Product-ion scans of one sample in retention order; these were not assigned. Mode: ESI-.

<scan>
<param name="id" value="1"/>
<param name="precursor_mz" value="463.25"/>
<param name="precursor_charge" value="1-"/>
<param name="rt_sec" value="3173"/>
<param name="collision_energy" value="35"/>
<mz_values>301.25 403.07 417.14 445.22 367.22 343.26</mz_values>
<intensity_values>1000 60 48 28 22 21</intensity_values>
</scan>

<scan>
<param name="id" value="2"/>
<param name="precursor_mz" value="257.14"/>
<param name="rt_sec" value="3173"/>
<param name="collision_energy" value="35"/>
<mz_values>229.09 213.09 239.06 195.02 197.10</mz_values>
<intensity_values>1000 260 88 29 24</intensity_values>
</scan>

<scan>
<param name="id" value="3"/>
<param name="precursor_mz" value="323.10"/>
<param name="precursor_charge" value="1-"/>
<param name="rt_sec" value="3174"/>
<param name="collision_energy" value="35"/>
<mz_values>160.95 233.09 305.24 112.88 142.99 100.95 220.99 179.02 277.13 203.11 275.12 279.12 124.99 235.20 130.85 293.16 167.01 263.09</mz_values>
<intensity_values>1000 705 366 294 213 194 184 183 133 91 70 68 66 62 57 57 55 52</intensity_values>
</scan>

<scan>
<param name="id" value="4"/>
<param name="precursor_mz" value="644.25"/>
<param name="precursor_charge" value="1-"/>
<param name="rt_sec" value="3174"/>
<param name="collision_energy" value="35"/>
<mz_values>508.27 482.30 468.34 372.18 332.28 358.30</mz_values>
<intensity_values>1000 183 60 32 26 25</intensity_values>
</scan>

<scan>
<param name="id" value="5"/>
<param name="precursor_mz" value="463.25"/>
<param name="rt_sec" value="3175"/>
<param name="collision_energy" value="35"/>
<mz_values>301.27 403.03 343.40 419.24 417.17 445.31 373.19</mz_values>
<intensity_values>1000 51 40 33 29 28 28</intensity_values>
</scan>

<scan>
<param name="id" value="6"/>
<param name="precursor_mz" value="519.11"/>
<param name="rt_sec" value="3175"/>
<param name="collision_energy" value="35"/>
<mz_values>459.21 315.17 299.21 314.14 443.44 357.04 475.26 423.47 501.33 500.57 441.32 473.28 312.97 300.09</mz_values>
<intensity_values>1000 525 169 157 55 43 41 38 33 33 30 25 23 22</intensity_values>
</scan>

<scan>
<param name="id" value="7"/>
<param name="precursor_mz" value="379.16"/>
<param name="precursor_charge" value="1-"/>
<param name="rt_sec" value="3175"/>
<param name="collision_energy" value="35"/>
<mz_values>259.11 360.29 216.21 361.24 215.18 333.11 335.18 118.98</mz_values>
<intensity_values>1000 123 81 67 44 34 31 22</intensity_values>
</scan>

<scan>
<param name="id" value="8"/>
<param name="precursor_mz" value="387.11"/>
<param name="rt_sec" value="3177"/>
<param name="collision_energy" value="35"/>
<mz_values>341.07 369.19 343.15 351.31 178.92 322.79 368.16 324.10 297.14 327.24 161.10 299.40 306.93 309.28 370.00</mz_values>
<intensity_values>1000 318 183 89 69 64 54 47 44 41 38 38 37 27 21</intensity_values>
</scan>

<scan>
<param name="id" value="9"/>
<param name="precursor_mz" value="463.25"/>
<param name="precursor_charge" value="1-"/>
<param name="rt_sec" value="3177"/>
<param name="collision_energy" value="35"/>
<mz_values>301.27 373.32 403.21 343.25 433.34 417.39</mz_values>
<intensity_values>1000 51 46 43 21 20</intensity_values>
</scan>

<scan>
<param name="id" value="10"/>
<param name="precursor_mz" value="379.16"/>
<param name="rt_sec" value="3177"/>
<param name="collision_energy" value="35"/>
<mz_values>259.17 360.34 216.16 215.17 361.29 333.24</mz_values>
<intensity_values>1000 117 109 66 51 44</intensity_values>
</scan>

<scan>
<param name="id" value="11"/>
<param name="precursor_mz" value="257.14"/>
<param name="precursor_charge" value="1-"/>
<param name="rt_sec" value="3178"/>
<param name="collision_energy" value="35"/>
<mz_values>229.15 213.21 239.21 195.14 185.23 210.99</mz_values>
<intensity_values>1000 435 88 33 28 21</intensity_values>
</scan>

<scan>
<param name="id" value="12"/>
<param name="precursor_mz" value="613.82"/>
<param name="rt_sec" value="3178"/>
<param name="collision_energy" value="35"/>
<mz_values>478.34 452.23 358.18 494.25 332.36 316.30 468.44 517.32 570.35 596.30 598.10 432.43 595.21</mz_values>
<intensity_values>1000 859 311 206 77 48 41 39 30 23 21 21 20</intensity_values>
</scan>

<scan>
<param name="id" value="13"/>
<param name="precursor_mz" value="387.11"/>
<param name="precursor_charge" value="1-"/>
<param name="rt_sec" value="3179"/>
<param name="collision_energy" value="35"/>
<mz_values>341.10 369.05 343.26 291.01 367.22 322.83 359.30 301.18 325.22 297.21 342.29 161.11 215.26 259.14 351.42 327.10 179.22</mz_values>
<intensity_values>1000 325 208 88 58 52 48 46 44 44 40 37 31 27 27 26 23</intensity_values>
</scan>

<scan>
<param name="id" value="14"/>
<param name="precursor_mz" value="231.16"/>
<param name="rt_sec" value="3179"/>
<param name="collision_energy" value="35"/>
<mz_values>213.10 171.06 185.17 187.09 211.10 169.14 203.19 173.01 215.26 158.95 183.25</mz_values>
<intensity_values>1000 648 105 60 43 34 33 32 30 22 21</intensity_values>
</scan>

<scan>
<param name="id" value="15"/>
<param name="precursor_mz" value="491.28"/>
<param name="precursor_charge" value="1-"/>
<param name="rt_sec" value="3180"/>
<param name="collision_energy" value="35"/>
<mz_values>329.27 473.37 395.13 311.29 293.27 445.32 241.32 313.39 474.30 401.24 299.08 415.44 185.03 471.60 482.38 229.11 275.51 223.04</mz_values>
<intensity_values>1000 896 727 650 493 270 207 137 85 84 71 66 64 56 51 42 42 39</intensity_values>
</scan>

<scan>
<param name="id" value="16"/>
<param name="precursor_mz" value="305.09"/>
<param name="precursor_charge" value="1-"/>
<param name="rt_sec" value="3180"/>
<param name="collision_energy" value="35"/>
<mz_values>287.20 286.52 143.03 161.03 124.99 275.09 112.87 215.11 261.11 245.26 159.12 243.23 231.09 127.03 185.19 179.01 187.03 269.34</mz_values>
<intensity_values>1000 606 595 416 323 294 249 244 241 235 179 165 160 152 150 137 135 128</intensity_values>
</scan>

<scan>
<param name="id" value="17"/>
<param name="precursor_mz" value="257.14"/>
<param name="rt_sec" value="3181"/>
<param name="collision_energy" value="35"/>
<mz_values>229.11 213.12 239.16 211.07 167.00 197.11 195.17 185.13</mz_values>
<intensity_values>1000 557 100 53 36 35 27 23</intensity_values>
</scan>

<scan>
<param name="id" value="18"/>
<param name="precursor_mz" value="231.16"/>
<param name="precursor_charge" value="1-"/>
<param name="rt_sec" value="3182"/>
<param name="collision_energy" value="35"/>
<mz_values>171.07 213.19 185.27 187.12 169.17 140.96</mz_values>
<intensity_values>1000 969 99 79 41 24</intensity_values>
</scan>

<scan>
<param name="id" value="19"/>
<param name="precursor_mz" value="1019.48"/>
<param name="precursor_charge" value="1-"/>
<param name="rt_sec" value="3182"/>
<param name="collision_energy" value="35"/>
<mz_values>931.75 845.24 912.81 848.11 812.80 857.27 948.26 1001.45 990.43</mz_values>
<intensity_values>1000 807 778 610 483 442 308 204 162</intensity_values>
</scan>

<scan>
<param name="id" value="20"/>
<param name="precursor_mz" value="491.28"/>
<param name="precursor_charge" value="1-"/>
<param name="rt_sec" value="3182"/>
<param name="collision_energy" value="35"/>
<mz_values>473.33 329.34 311.24 395.09 293.29 445.29 241.14 401.16 474.08 447.29 185.25 431.29 391.37 299.17 313.33 446.51 312.38 455.22</mz_values>
<intensity_values>1000 893 743 455 451 180 139 116 109 101 94 86 76 70 60 53 48 42</intensity_values>
</scan>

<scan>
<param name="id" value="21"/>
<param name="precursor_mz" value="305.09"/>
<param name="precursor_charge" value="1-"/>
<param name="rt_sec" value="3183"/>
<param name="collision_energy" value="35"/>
<mz_values>287.19 286.34 143.01 112.87 261.19 161.00 215.00 275.18 124.83 185.11 178.90 167.07 227.26 197.09 231.15 243.05 209.03 126.96</mz_values>
<intensity_values>1000 338 315 225 222 199 199 143 115 109 108 102 90 88 87 80 75 74</intensity_values>
</scan>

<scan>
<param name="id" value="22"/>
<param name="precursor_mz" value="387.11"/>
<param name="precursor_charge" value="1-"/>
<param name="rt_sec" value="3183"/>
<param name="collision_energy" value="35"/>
<mz_values>341.16 369.25 343.24 325.21 342.32 322.92 351.09 299.38 233.28 359.35 262.52 357.07 365.89 371.87 290.55 327.06 291.23</mz_values>
<intensity_values>1000 389 140 71 45 42 39 34 31 31 27 27 25 25 22 20 20</intensity_values>
</scan>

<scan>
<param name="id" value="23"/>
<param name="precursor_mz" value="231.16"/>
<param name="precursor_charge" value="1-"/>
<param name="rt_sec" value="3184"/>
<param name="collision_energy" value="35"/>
<mz_values>213.19 171.19 187.16 202.93 185.08 169.12</mz_values>
<intensity_values>1000 736 47 34 30 22</intensity_values>
</scan>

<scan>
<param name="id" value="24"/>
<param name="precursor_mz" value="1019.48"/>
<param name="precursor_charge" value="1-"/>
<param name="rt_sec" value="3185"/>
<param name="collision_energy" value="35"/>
<mz_values>552.25 963.90 515.37 741.51 1000.90 799.07 749.53 959.30 996.97 753.50 637.30 529.32</mz_values>
<intensity_values>1000 775 529 503 478 431 393 304 290 202 175 144</intensity_values>
</scan>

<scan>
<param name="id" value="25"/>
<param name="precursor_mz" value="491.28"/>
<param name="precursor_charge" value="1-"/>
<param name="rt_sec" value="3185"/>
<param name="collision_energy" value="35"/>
<mz_values>473.32 329.34 311.31 293.36 395.16 445.25 241.28 474.44 431.35 185.09 275.30 313.24 299.11 330.51 455.18 312.38 461.45 446.55</mz_values>
<intensity_values>1000 950 869 690 388 180 150 120 99 85 85 79 71 59 57 51 41 40</intensity_values>
</scan>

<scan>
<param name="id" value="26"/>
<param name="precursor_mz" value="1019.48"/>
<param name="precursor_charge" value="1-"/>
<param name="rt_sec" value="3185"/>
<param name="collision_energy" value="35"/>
<mz_values>1011.60 634.27 933.25 858.48 1002.72 960.35 1003.45 879.64 837.12 1010.96 696.25 948.46 403.15 976.54</mz_values>
<intensity_values>1000 983 879 860 785 673 553 374 298 279 273 234 226 160</intensity_values>
</scan>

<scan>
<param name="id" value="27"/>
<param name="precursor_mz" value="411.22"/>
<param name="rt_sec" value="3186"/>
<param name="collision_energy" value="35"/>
<mz_values>365.13 231.11 393.20 367.24 381.26 315.22 305.15 375.21 247.31 392.30 213.18 323.26 382.07 291.43</mz_values>
<intensity_values>1000 717 161 137 97 64 53 36 35 32 30 30 26 25</intensity_values>
</scan>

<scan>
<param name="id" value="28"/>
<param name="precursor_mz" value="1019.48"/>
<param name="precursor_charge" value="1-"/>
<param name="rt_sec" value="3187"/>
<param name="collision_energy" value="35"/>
<mz_values>1001.13 941.03 989.47 975.72 931.12 929.97 509.95 540.24 760.96 915.83 923.30 851.67 807.06</mz_values>
<intensity_values>1000 581 458 418 360 330 250 183 177 167 161 156 153</intensity_values>
</scan>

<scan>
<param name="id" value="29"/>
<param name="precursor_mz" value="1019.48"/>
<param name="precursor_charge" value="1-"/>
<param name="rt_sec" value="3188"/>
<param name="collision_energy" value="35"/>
<mz_values>807.89 510.99 1002.44 828.30 725.14 797.23 840.13</mz_values>
<intensity_values>1000 924 615 480 393 276 228</intensity_values>
</scan>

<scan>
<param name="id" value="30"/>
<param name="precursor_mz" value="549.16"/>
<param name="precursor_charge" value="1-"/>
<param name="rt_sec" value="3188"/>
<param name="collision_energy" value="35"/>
<mz_values>503.29 325.29 505.20 385.25 369.34 469.67 530.46 389.25 461.18 487.41 352.04 387.26 407.61 459.21 307.35 423.22 511.38 514.21</mz_values>
<intensity_values>1000 81 75 71 68 64 60 58 49 44 43 37 36 34 34 33 32 31</intensity_values>
</scan>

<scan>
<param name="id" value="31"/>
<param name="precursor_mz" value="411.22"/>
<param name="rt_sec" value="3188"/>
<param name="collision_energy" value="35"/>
<mz_values>365.19 231.14 393.02 367.31 315.09 381.34 310.98 323.23 379.35 249.08 353.53 264.01 281.21 375.32 347.04</mz_values>
<intensity_values>1000 501 122 92 69 64 38 31 29 26 23 23 22 22 21</intensity_values>
</scan>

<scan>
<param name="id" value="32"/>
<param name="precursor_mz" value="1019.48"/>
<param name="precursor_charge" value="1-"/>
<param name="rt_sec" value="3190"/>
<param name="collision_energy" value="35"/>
<mz_values>881.79 984.31 1001.70 989.96 822.33 389.81 973.64 576.90 319.25</mz_values>
<intensity_values>1000 443 361 309 247 215 189 159 110</intensity_values>
</scan>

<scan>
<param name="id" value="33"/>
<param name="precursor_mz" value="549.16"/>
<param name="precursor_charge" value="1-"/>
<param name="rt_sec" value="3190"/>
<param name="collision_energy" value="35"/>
<mz_values>503.24 531.23 489.39 409.41 369.24 535.57 400.14 459.29 387.29 505.28 263.98 453.45 477.05 473.14 411.28 506.46 452.53 477.66</mz_values>
<intensity_values>1000 254 217 164 118 81 81 67 61 61 60 59 51 48 40 40 39 37</intensity_values>
</scan>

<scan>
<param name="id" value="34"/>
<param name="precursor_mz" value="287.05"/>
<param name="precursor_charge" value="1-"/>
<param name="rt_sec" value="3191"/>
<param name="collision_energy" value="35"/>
<mz_values>259.07 243.17 269.08 201.01 125.02</mz_values>
<intensity_values>1000 143 92 31 23</intensity_values>
</scan>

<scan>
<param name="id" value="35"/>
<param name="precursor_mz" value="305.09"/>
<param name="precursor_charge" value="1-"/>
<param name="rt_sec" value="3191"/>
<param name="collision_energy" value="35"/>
<mz_values>287.24 286.39 143.00 125.02 160.94 269.21 112.97 244.15 243.22 215.12 275.03 100.93 260.95 197.08 277.15 178.96 96.96 155.04</mz_values>
<intensity_values>1000 506 500 238 231 177 166 164 162 156 153 134 129 128 116 112 110 108</intensity_values>
</scan>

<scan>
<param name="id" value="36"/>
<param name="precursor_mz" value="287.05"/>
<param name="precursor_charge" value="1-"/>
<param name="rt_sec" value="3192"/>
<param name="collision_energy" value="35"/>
<mz_values>259.05 243.17 269.10 201.03 124.99</mz_values>
<intensity_values>1000 133 86 42 27</intensity_values>
</scan>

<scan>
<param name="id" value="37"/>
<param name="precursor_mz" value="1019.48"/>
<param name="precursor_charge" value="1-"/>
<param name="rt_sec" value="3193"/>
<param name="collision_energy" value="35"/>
<mz_values>905.22 841.58 974.60 777.05 975.37 468.13 971.02 933.56 1004.17 990.31 793.32 690.43 931.74 861.03</mz_values>
<intensity_values>1000 642 631 499 439 402 386 307 252 243 203 173 129 103</intensity_values>
</scan>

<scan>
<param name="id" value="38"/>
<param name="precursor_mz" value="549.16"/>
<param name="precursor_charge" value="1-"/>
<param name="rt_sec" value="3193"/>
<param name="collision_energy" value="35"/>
<mz_values>503.29 505.45 531.27 457.39 532.55 439.14 385.78 368.66 458.39 386.39 277.41 366.34 487.52 345.37 502.02 459.11 519.23 529.05</mz_values>
<intensity_values>1000 193 139 75 71 65 64 63 55 46 45 42 37 36 33 33 30 27</intensity_values>
</scan>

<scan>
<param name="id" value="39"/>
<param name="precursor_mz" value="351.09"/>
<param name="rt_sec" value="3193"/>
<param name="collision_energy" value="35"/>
<mz_values>305.10 173.03 323.20 333.35 332.61 202.97 307.25 179.11 306.07 142.86 275.14 291.25 160.86 289.27</mz_values>
<intensity_values>1000 151 135 82 57 53 45 44 36 33 29 28 23 22</intensity_values>
</scan>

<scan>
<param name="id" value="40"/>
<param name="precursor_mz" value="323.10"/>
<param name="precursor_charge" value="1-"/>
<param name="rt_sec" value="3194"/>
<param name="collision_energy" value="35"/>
<mz_values>160.98 233.07 305.13 112.97 142.99 100.92 221.06 277.18 178.97 203.09 124.99 275.17 118.96 235.19 215.01 279.19 130.89 287.21</mz_values>
<intensity_values>1000 898 510 431 319 236 214 175 167 138 102 86 84 82 71 64 52 42</intensity_values>
</scan>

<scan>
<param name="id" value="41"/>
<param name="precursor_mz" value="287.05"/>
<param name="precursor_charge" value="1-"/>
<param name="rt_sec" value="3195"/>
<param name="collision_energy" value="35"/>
<mz_values>259.08 243.10 269.09 201.13 124.98</mz_values>
<intensity_values>1000 150 80 35 25</intensity_values>
</scan>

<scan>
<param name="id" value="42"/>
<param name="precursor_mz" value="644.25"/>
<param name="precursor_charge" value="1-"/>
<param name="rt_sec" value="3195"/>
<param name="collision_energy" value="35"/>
<mz_values>508.28 482.38 358.28 494.21 468.36 332.35 346.38</mz_values>
<intensity_values>1000 476 87 69 25 24 22</intensity_values>
</scan>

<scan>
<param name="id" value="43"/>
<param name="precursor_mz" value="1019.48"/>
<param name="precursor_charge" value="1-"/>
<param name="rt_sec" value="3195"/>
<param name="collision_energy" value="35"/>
<mz_values>960.14 1003.18 961.31 889.14 974.85 517.35 973.42 511.58 617.44 959.48</mz_values>
<intensity_values>1000 791 787 770 393 380 340 321 172 171</intensity_values>
</scan>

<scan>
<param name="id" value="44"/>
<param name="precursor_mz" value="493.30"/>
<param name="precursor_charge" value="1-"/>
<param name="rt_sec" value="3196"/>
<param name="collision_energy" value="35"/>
<mz_values>331.40 313.36 475.27 330.80 433.41 314.32 332.26 447.26 329.48 373.38 448.82 476.27 397.21 457.35 355.37 295.21 294.30 403.31</mz_values>
<intensity_values>1000 868 469 105 96 81 71 59 58 56 52 47 47 47 40 34 31 29</intensity_values>
</scan>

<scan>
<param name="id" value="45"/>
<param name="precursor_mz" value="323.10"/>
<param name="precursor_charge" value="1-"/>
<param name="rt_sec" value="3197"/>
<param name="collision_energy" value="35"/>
<mz_values>160.96 233.09 305.09 113.01 142.94 100.91 221.06 277.16 178.95 202.99 279.20 235.15 293.20 125.03 275.09 250.96 118.96 245.04</mz_values>
<intensity_values>1000 943 494 389 277 271 202 191 146 140 136 127 93 90 74 68 61 49</intensity_values>
</scan>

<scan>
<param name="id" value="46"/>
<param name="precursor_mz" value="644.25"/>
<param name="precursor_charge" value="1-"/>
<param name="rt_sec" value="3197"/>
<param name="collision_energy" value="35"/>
<mz_values>508.29 482.32 358.33 494.28 332.31 468.35 346.33 372.16</mz_values>
<intensity_values>1000 624 101 71 63 47 28 25</intensity_values>
</scan>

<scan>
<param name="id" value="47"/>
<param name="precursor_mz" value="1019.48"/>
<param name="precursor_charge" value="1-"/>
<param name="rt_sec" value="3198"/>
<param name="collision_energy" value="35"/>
<mz_values>765.08 567.18 941.10 914.47 827.42 859.63</mz_values>
<intensity_values>1000 957 375 294 275 134</intensity_values>
</scan>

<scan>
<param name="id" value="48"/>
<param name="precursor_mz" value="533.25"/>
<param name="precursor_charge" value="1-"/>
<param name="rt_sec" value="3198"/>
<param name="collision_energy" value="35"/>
<mz_values>489.41 471.35 427.26 461.41 445.40 515.34</mz_values>
<intensity_values>1000 724 214 116 94 36</intensity_values>
</scan>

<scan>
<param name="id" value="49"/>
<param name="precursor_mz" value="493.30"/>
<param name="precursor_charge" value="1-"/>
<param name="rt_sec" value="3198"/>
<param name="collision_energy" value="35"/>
<mz_values>331.27 313.29 475.25 314.38 476.34 332.34 433.17 447.33 397.14 449.10 403.25 373.26 456.92 391.32</mz_values>
<intensity_values>1000 669 415 86 82 73 72 51 29 29 25 24 22 22</intensity_values>
</scan>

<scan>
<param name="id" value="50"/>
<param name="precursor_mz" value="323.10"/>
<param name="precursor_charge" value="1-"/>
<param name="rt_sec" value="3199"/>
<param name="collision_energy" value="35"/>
<mz_values>160.86 233.09 305.16 112.97 142.95 178.91 277.13 220.98 100.92 203.05 130.85 235.21 118.90 275.00 167.07 287.02 279.20 293.18</mz_values>
<intensity_values>1000 745 372 276 266 181 176 164 162 104 74 70 69 63 58 44 38 38</intensity_values>
</scan>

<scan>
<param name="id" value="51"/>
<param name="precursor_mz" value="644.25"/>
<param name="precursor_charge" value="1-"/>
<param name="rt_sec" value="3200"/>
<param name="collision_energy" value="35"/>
<mz_values>508.29 482.32 358.22 494.34 332.22 468.36</mz_values>
<intensity_values>1000 585 119 118 34 28</intensity_values>
</scan>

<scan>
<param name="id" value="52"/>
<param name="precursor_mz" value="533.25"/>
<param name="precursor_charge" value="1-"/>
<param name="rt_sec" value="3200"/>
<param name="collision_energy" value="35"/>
<mz_values>489.43 471.42 427.40 461.47 445.44 515.22</mz_values>
<intensity_values>1000 760 204 141 107 31</intensity_values>
</scan>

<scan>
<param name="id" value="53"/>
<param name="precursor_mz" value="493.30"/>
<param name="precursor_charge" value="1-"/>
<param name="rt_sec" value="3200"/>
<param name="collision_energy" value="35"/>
<mz_values>313.26 331.29 475.35 433.32 332.34 476.39 403.27 473.31 314.39 295.27 449.30 311.37 255.33 457.50 447.18 329.24 373.13 397.15</mz_values>
<intensity_values>1000 914 453 139 115 72 61 51 39 36 35 34 33 30 28 25 25 24</intensity_values>
</scan>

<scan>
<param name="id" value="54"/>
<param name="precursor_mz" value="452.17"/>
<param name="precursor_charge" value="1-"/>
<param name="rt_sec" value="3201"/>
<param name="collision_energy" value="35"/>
<mz_values>408.26</mz_values>
<intensity_values>1000</intensity_values>
</scan>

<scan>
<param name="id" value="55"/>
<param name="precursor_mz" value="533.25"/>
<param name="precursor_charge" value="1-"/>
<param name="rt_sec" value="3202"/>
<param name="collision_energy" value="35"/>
<mz_values>489.32 471.33 427.49 461.45 445.32</mz_values>
<intensity_values>1000 725 269 149 83</intensity_values>
</scan>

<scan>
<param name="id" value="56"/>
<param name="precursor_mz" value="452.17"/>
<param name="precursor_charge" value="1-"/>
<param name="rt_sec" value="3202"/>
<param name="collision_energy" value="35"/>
<mz_values>408.24</mz_values>
<intensity_values>1000</intensity_values>
</scan>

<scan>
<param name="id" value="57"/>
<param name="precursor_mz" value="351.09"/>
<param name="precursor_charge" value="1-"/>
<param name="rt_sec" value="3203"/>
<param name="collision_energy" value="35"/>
<mz_values>305.13 172.97 333.21 323.20 307.13 178.96 322.45 291.15 143.02 257.15</mz_values>
<intensity_values>1000 145 87 59 42 30 25 23 22 21</intensity_values>
</scan>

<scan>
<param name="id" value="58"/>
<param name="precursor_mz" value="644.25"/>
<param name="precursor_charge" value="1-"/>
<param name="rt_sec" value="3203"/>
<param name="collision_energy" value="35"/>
<mz_values>508.26 482.32 509.36 483.41 358.24 494.40 359.24 346.26 332.31 468.41 372.20 495.42 465.42</mz_values>
<intensity_values>1000 644 644 378 175 91 67 63 50 42 39 31 21</intensity_values>
</scan>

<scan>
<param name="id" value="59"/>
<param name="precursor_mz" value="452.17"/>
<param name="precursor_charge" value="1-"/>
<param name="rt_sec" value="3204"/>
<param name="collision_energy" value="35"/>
<mz_values>408.28</mz_values>
<intensity_values>1000</intensity_values>
</scan>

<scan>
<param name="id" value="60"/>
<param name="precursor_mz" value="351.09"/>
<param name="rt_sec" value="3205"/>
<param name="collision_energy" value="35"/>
<mz_values>305.03 173.01 323.12 333.35 307.21 291.15 161.02 203.09 289.24 275.16 315.10</mz_values>
<intensity_values>1000 189 119 89 56 48 37 29 22 22 21</intensity_values>
</scan>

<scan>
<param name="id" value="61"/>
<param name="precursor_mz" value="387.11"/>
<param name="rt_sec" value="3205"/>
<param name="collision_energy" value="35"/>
<mz_values>341.17 343.11 369.22 313.12 325.19 368.16 303.42 372.35 351.23 297.17 323.07 263.16 273.25 213.32 378.65 327.12 237.08 324.11</mz_values>
<intensity_values>1000 336 319 130 74 50 49 46 45 39 36 32 30 28 27 25 24 24</intensity_values>
</scan>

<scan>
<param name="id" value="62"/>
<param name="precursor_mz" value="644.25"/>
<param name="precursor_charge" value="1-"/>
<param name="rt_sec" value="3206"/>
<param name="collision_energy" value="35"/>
<mz_values>508.31 509.30 482.31 483.37 358.21 494.24 468.35 359.30 332.32 372.20 495.18 373.20</mz_values>
<intensity_values>1000 625 469 325 66 65 57 56 32 28 28 21</intensity_values>
</scan>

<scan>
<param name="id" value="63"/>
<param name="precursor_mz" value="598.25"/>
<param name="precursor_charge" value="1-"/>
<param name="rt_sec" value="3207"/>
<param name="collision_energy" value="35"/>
<mz_values>478.29 462.25 452.38 358.21 342.24 436.34 332.27 316.23</mz_values>
<intensity_values>1000 633 268 159 137 64 49 24</intensity_values>
</scan>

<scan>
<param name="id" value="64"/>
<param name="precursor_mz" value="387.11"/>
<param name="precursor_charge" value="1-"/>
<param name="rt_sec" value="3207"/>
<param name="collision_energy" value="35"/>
<mz_values>341.19 343.27 369.18 313.07 325.31 299.17 323.14 298.41 366.97 351.27 357.12 161.03 368.07 345.09 179.11 309.31 281.06</mz_values>
<intensity_values>1000 212 189 133 75 52 45 38 32 32 31 25 24 24 24 23 21</intensity_values>
</scan>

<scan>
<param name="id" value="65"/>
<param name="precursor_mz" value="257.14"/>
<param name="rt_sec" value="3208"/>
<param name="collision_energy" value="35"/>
<mz_values>229.18 213.16 239.14 197.00 185.21 211.11 195.07 153.16</mz_values>
<intensity_values>1000 712 182 59 47 38 27 26</intensity_values>
</scan>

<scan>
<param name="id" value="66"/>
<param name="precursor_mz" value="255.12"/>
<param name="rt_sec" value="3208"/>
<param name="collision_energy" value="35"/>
<mz_values>227.10 211.09 237.09 183.10 167.03 193.07 137.13 149.20 165.16</mz_values>
<intensity_values>1000 712 104 89 58 42 35 24 22</intensity_values>
</scan>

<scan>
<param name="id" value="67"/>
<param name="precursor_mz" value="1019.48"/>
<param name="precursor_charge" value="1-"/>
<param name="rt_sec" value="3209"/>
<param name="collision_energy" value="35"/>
<mz_values>1001.52 637.10 767.78 974.79 937.21 975.63 948.12 1000.13 973.89 791.34 842.13 695.43 928.94 1008.65 325.92 550.33 971.31 841.05</mz_values>
<intensity_values>1000 581 564 519 436 417 277 261 256 250 232 141 140 139 121 87 87 79</intensity_values>
</scan>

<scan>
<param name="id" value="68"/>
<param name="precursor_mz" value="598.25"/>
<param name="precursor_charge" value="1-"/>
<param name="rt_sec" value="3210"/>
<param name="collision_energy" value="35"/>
<mz_values>478.26 462.24 452.37 342.27 358.23 436.43 316.46</mz_values>
<intensity_values>1000 651 191 152 133 84 31</intensity_values>
</scan>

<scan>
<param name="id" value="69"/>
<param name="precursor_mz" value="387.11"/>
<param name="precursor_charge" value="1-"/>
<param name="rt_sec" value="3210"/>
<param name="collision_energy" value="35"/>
<mz_values>341.10 369.29 313.27 343.09 327.10 325.05 194.02 350.78 368.18 344.70 315.15 297.25 277.20 323.10 298.43 192.90 299.25 309.34</mz_values>
<intensity_values>1000 252 170 108 74 45 40 38 34 31 30 30 25 25 23 22 22 20</intensity_values>
</scan>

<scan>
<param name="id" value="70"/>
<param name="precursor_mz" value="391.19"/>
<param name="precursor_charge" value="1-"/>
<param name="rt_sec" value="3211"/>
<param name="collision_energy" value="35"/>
<mz_values>229.16 331.14 301.03 373.24 347.20 355.14 271.11 345.09 211.24 160.97</mz_values>
<intensity_values>1000 299 203 95 74 51 36 22 21 21</intensity_values>
</scan>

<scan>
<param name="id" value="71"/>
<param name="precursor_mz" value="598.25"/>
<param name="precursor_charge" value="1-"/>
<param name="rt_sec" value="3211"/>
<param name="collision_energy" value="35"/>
<mz_values>478.27 462.29 479.26 463.37 452.28 358.21 342.23 436.30 453.26 437.43 343.16 359.26 316.15 580.79 509.06</mz_values>
<intensity_values>1000 604 577 487 190 163 148 123 94 71 57 35 33 24 21</intensity_values>
</scan>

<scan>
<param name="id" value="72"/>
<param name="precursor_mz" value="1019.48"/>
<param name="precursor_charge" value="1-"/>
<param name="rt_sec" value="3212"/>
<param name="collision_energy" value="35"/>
<mz_values>983.58 974.41 825.10 533.61 324.29 1000.04 989.40 800.18 992.15 855.00 972.80 840.30 957.49 822.22 975.50 528.94</mz_values>
<intensity_values>1000 524 411 361 344 330 310 294 258 200 189 187 180 124 89 67</intensity_values>
</scan>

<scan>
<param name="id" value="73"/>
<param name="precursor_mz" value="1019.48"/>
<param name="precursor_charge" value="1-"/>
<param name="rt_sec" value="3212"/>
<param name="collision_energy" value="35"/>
<mz_values>973.44 975.60 967.78 906.56 932.60 445.18 372.98 992.20 756.38 659.47 901.18 775.83 785.37 790.01</mz_values>
<intensity_values>1000 634 462 422 388 375 335 266 193 170 162 158 140 123</intensity_values>
</scan>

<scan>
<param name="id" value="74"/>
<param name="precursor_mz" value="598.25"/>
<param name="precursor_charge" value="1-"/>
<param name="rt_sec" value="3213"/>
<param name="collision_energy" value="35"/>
<mz_values>478.36 462.31 452.21 358.21 342.23 436.41 316.32</mz_values>
<intensity_values>1000 583 213 208 164 82 41</intensity_values>
</scan>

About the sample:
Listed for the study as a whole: food metagenome, blank sample
Instrument: LTQ-FT (Thermo Fisher Scientific)
Run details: organism: food metagenome; food: Honey
Data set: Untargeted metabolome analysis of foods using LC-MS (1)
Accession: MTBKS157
